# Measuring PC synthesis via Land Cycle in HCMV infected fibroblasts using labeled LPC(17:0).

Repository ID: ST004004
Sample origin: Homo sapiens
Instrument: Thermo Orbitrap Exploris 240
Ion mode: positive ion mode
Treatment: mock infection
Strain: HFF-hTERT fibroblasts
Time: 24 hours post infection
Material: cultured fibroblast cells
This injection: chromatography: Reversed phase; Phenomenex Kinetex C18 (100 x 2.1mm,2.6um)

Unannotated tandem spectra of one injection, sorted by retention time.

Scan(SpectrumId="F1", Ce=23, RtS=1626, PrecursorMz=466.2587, peaks=[(50.079, 45.31), (89.959, 49.84), (129.886, 52.00), (132.021, 43.27), (228.961, 100.00), (445.458, 43.27)])

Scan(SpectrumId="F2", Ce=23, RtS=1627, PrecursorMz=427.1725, peaks=[(164.857, 4.51), (214.942, 4.75), (353.213, 4.75), (371.221, 18.95), (427.173, 100.00)])

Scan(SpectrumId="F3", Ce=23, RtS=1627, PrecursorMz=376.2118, peaks=[(54.084, 66.26), (98.064, 77.25), (151.830, 65.09), (175.837, 85.55), (228.966, 88.38), (376.213, 100.00)])

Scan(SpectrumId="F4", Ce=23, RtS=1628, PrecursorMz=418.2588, peaks=[(116.063, 72.80), (118.980, 82.12), (164.883, 75.93), (228.962, 100.00), (416.433, 82.01)])

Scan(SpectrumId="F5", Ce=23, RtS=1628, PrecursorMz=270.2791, peaks=[(71.898, 3.69), (191.831, 3.25), (208.192, 3.52), (270.279, 100.00)])

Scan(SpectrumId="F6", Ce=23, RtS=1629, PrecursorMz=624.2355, peaks=[(78.047, 85.25), (80.865, 100.00), (87.491, 85.25), (94.526, 90.58), (99.840, 83.98), (101.194, 89.36), (114.429, 89.26), (186.324, 86.67), (227.128, 82.76), (278.458, 91.50)])

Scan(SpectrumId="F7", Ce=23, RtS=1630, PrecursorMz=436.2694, peaks=[(63.649, 64.31), (69.666, 61.08), (71.484, 62.01), (74.682, 56.98), (79.605, 58.98), (87.574, 74.17), (95.797, 59.77), (137.561, 62.84), (174.121, 64.65), (228.964, 100.00), (393.987, 72.51)])

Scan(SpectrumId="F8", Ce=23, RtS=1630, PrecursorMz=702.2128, peaks=[(76.911, 49.46), (111.005, 44.29), (112.100, 53.91), (213.859, 44.41), (215.795, 47.41), (228.962, 100.00), (288.921, 51.81), (562.228, 55.52), (665.538, 55.96)])

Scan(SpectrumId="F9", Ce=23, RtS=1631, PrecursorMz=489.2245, peaks=[(86.910, 1.41), (88.978, 2.22), (89.860, 1.30), (155.109, 1.40), (202.089, 2.84), (228.966, 2.07), (236.259, 1.42), (297.819, 1.38), (377.188, 2.62), (433.250, 4.42), (444.207, 1.45), (462.433, 1.37), (489.225, 100.00)])

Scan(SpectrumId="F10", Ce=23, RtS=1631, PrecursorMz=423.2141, peaks=[(90.941, 1.45), (92.864, 1.39), (102.849, 1.56), (102.978, 1.31), (105.899, 1.50), (111.106, 1.42), (146.867, 1.69), (160.152, 1.54), (228.959, 3.47), (228.973, 3.29), (347.807, 1.63), (423.214, 100.00)])

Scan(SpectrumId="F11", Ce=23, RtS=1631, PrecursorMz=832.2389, peaks=[(213.785, 14.48), (228.969, 31.40), (281.052, 19.51), (299.062, 36.50), (300.063, 24.11), (355.069, 100.00), (356.071, 71.73), (362.112, 13.21), (440.526, 12.89), (458.688, 13.22), (471.785, 13.62), (622.334, 12.32), (655.943, 14.45), (743.978, 13.75)])

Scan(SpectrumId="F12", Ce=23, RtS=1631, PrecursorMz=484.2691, peaks=[(133.086, 10.08), (228.957, 8.42), (228.969, 14.82), (239.911, 8.07), (303.063, 9.44), (399.178, 10.36), (428.288, 27.56), (467.357, 11.62), (484.274, 100.00)])

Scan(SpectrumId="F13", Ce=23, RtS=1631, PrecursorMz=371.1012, peaks=[(58.076, 43.27), (135.031, 40.60), (228.965, 96.64), (355.070, 100.00)])

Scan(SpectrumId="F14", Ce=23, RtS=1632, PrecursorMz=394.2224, peaks=[(52.015, 93.43), (58.985, 90.27), (105.040, 87.83), (150.930, 89.78), (228.965, 100.00)])

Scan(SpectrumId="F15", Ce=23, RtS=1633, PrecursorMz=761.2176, peaks=[(88.978, 5.24), (130.903, 3.57), (184.073, 100.00), (202.089, 5.93), (239.094, 5.90), (299.062, 8.44), (300.062, 3.91), (301.059, 4.27), (356.072, 5.19), (359.030, 3.56), (419.346, 3.03), (430.088, 6.21), (431.084, 5.40), (503.100, 3.43), (506.106, 4.64), (738.364, 3.67)])

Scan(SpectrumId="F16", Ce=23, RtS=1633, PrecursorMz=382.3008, peaks=[(50.065, 3.26), (71.057, 3.17), (76.895, 3.39), (93.906, 3.39), (202.089, 6.16), (228.960, 4.93), (228.971, 4.99), (273.708, 3.23), (382.301, 100.00)])

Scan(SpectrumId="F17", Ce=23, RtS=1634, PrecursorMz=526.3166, peaks=[(55.939, 58.50), (228.962, 100.00), (511.078, 76.17), (516.588, 61.57)])

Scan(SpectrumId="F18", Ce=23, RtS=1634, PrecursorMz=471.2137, peaks=[(120.836, 4.02), (131.876, 5.08), (163.122, 3.86), (165.003, 4.13), (200.791, 3.70), (211.220, 4.10), (228.966, 9.21), (237.134, 7.04), (338.930, 4.05), (405.323, 6.63), (471.214, 100.00)])

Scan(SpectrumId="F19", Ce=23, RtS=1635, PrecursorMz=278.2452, peaks=[(90.081, 14.40), (91.860, 17.30), (258.901, 18.27), (278.245, 100.00)])

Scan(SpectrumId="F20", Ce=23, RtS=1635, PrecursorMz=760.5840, peaks=[(184.073, 100.00), (221.085, 11.46), (281.052, 17.76), (299.062, 37.60), (300.064, 13.99), (301.059, 15.06), (341.018, 12.43), (355.070, 11.87), (359.028, 11.18), (361.028, 9.69), (417.035, 11.86), (429.090, 13.66), (430.090, 9.67), (431.089, 23.19), (503.108, 9.67), (504.109, 11.09), (505.107, 18.03), (760.583, 24.44)])

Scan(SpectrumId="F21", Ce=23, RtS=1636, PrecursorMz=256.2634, peaks=[(256.263, 100.00)])

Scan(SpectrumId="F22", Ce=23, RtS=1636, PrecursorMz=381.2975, peaks=[(74.939, 1.08), (133.889, 0.78), (228.959, 1.79), (228.973, 1.45), (260.185, 0.98), (326.265, 0.93), (381.298, 100.00)])

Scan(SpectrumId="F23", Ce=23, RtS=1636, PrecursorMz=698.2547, peaks=[(81.054, 61.57), (145.932, 56.35), (173.220, 48.83), (267.808, 52.78), (295.103, 100.00)])

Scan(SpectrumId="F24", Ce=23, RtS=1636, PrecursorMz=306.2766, peaks=[(124.020, 2.48), (124.845, 2.65), (230.158, 2.53), (260.078, 2.28), (303.843, 2.51), (306.276, 100.00)])

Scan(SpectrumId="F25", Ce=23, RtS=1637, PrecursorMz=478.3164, peaks=[(228.964, 100.00), (312.989, 78.17), (363.714, 66.70), (428.064, 66.70)])

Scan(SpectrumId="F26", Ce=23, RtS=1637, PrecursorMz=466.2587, peaks=[(65.995, 54.12), (108.995, 55.66), (146.942, 51.40), (228.963, 100.00), (409.931, 51.54)])

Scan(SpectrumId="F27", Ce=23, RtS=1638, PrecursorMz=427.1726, peaks=[(288.033, 4.29), (354.655, 5.18), (390.791, 4.87), (425.270, 4.56), (427.172, 100.00)])

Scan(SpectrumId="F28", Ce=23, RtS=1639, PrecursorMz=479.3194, peaks=[(65.049, 75.02), (88.978, 73.80), (138.855, 63.75), (172.069, 65.28), (188.919, 63.33), (228.969, 100.00)])

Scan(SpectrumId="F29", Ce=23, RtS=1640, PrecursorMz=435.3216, peaks=[(63.900, 53.33), (202.066, 100.00), (388.151, 61.72), (417.117, 56.47)])

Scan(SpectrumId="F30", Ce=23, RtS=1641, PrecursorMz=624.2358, peaks=[(112.980, 80.81), (162.099, 84.13), (240.151, 87.40), (247.999, 100.00), (264.838, 88.77), (439.232, 86.28), (609.432, 89.60)])

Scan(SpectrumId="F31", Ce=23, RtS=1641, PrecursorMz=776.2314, peaks=[(97.294, 80.52), (127.947, 73.34), (186.250, 68.60), (197.438, 76.17), (214.740, 82.86), (299.415, 77.69), (355.071, 100.00), (445.509, 69.73)])

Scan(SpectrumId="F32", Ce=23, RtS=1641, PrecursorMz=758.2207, peaks=[(149.045, 11.46), (167.056, 12.07), (184.073, 27.08), (221.085, 21.13), (225.044, 13.39), (228.966, 11.57), (239.095, 24.94), (281.051, 41.55), (295.103, 8.75), (299.062, 100.00), (341.018, 8.66), (355.070, 39.53), (359.029, 40.04), (415.036, 48.90), (429.089, 60.79), (503.107, 54.05), (624.665, 5.40), (721.214, 5.67)])

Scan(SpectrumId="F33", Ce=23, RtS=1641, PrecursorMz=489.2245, peaks=[(53.916, 1.37), (115.147, 1.23), (135.028, 1.37), (202.089, 2.62), (228.964, 2.62), (368.050, 1.31), (377.188, 4.71), (418.995, 2.26), (433.252, 4.81), (489.225, 100.00)])

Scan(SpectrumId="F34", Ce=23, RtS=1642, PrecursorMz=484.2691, peaks=[(202.066, 13.04), (213.234, 7.15), (228.962, 9.78), (256.229, 6.39), (273.958, 6.53), (467.359, 11.42), (484.275, 100.00)])

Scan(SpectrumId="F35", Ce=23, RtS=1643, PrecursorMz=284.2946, peaks=[(284.294, 100.00)])

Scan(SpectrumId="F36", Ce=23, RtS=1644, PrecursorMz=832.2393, peaks=[(88.978, 6.81), (97.994, 7.17), (221.085, 16.42), (224.918, 6.93), (239.094, 7.21), (281.051, 15.94), (299.062, 31.05), (355.070, 100.00), (359.030, 13.35), (415.036, 14.03), (429.089, 10.76), (503.107, 11.11), (565.856, 6.88), (620.475, 6.96), (720.124, 6.84)])

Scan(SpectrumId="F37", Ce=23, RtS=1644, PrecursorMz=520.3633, peaks=[(55.966, 92.53), (122.972, 90.72), (155.949, 100.00), (232.775, 90.67), (421.177, 90.58)])

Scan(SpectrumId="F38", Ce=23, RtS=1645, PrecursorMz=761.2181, peaks=[(107.967, 4.56), (153.020, 3.41), (177.084, 3.93), (184.073, 100.00), (282.052, 4.37), (299.062, 5.61), (300.064, 5.38), (302.060, 3.75), (357.069, 3.68), (431.084, 4.43), (506.107, 6.10), (632.885, 4.24)])

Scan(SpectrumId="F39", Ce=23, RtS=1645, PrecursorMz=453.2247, peaks=[(74.990, 6.09), (189.228, 6.62), (228.055, 6.83), (228.962, 19.95), (228.976, 8.33), (281.873, 6.45), (300.872, 6.65), (308.978, 5.61), (405.372, 6.90), (428.037, 6.20), (441.679, 6.28), (453.224, 100.00)])

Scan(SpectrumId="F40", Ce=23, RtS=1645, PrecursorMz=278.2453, peaks=[(149.023, 40.99), (190.191, 17.18), (203.181, 16.77), (220.798, 16.85), (228.969, 29.54), (278.245, 100.00)])

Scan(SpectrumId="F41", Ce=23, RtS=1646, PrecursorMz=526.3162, peaks=[(70.889, 43.58), (129.876, 42.99), (164.987, 51.76), (228.964, 100.00), (327.202, 62.01), (410.863, 47.00), (459.203, 57.57), (518.881, 42.43)])

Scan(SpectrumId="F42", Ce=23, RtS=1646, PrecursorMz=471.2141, peaks=[(61.080, 4.47), (237.134, 8.07), (288.741, 4.52), (346.281, 4.50), (405.321, 6.08), (471.214, 100.00)])

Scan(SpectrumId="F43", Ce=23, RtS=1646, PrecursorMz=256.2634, peaks=[(256.263, 100.00)])

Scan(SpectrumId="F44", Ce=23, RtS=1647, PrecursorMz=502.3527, peaks=[(59.004, 32.08), (104.921, 33.03), (200.820, 39.89), (228.968, 100.00), (252.987, 30.86), (281.051, 33.01), (299.062, 60.40), (362.949, 31.64), (415.038, 75.59)])

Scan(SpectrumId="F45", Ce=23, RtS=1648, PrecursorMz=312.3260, peaks=[(181.124, 0.98), (228.970, 1.48), (279.227, 0.94), (312.326, 100.00)])

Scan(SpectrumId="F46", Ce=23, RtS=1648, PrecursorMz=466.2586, peaks=[(53.949, 90.78), (77.015, 100.00), (85.057, 84.48)])

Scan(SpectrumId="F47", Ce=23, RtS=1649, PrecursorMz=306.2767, peaks=[(110.041, 13.50), (142.040, 15.71), (171.825, 15.38), (176.988, 14.17), (181.224, 14.15), (202.089, 25.27), (228.969, 26.27), (306.277, 100.00)])

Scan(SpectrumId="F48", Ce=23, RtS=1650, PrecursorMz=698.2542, peaks=[(114.116, 14.81), (135.956, 16.35), (202.078, 100.00), (221.084, 20.57), (228.962, 20.90), (260.041, 15.81), (369.122, 21.55), (507.935, 15.06), (608.277, 16.42)])

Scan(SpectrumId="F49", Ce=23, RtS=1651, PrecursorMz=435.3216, peaks=[(102.884, 50.52), (189.211, 49.32), (198.991, 51.52), (211.197, 51.26), (228.964, 100.00), (271.856, 51.36)])

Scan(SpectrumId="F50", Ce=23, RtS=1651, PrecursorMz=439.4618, peaks=[(55.898, 26.73), (69.056, 28.44), (81.956, 33.69), (113.875, 32.23), (161.004, 33.74), (228.967, 100.00), (371.406, 30.64), (382.879, 28.54), (430.842, 26.93), (437.057, 32.96)])

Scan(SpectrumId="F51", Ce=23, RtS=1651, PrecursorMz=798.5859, peaks=[(105.869, 14.03), (106.139, 12.82), (127.012, 13.90), (202.078, 100.00), (399.020, 13.75), (574.247, 17.26)])

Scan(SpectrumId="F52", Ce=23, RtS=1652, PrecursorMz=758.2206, peaks=[(80.948, 7.20), (149.045, 12.68), (167.055, 6.77), (184.074, 16.94), (221.085, 17.54), (225.043, 11.52), (228.962, 7.06), (239.095, 19.84), (281.051, 30.35), (299.061, 100.00), (341.019, 8.19), (355.070, 44.68), (359.028, 33.79), (415.036, 49.76), (429.088, 54.54), (475.004, 5.58), (503.107, 55.03), (758.222, 8.12)])

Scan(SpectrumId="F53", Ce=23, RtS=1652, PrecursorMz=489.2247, peaks=[(172.202, 1.97), (228.965, 2.38), (301.714, 1.64), (321.126, 1.73), (377.188, 43.46), (377.216, 3.03), (418.996, 3.04), (433.250, 54.15), (489.226, 100.00)])

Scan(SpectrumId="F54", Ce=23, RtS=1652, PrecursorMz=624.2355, peaks=[(135.874, 68.31), (171.190, 71.00), (228.970, 100.00), (594.017, 89.79)])

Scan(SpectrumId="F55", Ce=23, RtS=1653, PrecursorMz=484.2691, peaks=[(63.934, 6.46), (72.098, 7.67), (89.060, 7.47), (101.909, 7.80), (133.086, 9.42), (228.962, 18.92), (233.925, 8.54), (377.156, 7.44), (484.275, 100.00)])

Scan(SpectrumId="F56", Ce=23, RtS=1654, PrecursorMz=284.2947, peaks=[(284.294, 100.00)])

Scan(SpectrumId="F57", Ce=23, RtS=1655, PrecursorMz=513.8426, peaks=[(77.025, 42.72), (89.060, 54.10), (116.123, 38.72), (133.086, 46.26), (179.973, 54.15), (182.904, 40.67), (228.965, 100.00), (385.985, 44.36)])

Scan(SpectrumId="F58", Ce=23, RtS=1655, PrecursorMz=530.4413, peaks=[(76.909, 54.25), (177.032, 44.85), (182.881, 52.98), (211.150, 46.95), (228.965, 100.00), (237.958, 43.70), (441.745, 49.93), (462.194, 55.57), (525.776, 50.68)])

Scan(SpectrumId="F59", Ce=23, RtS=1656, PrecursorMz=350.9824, peaks=[(55.981, 61.57), (123.076, 46.44), (187.873, 44.31), (202.089, 100.00)])

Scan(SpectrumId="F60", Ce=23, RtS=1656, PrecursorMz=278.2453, peaks=[(77.895, 23.68), (83.009, 22.41), (149.023, 23.74), (150.992, 23.24), (178.218, 21.83), (198.968, 19.65), (198.995, 20.87), (228.961, 69.87), (278.246, 100.00)])
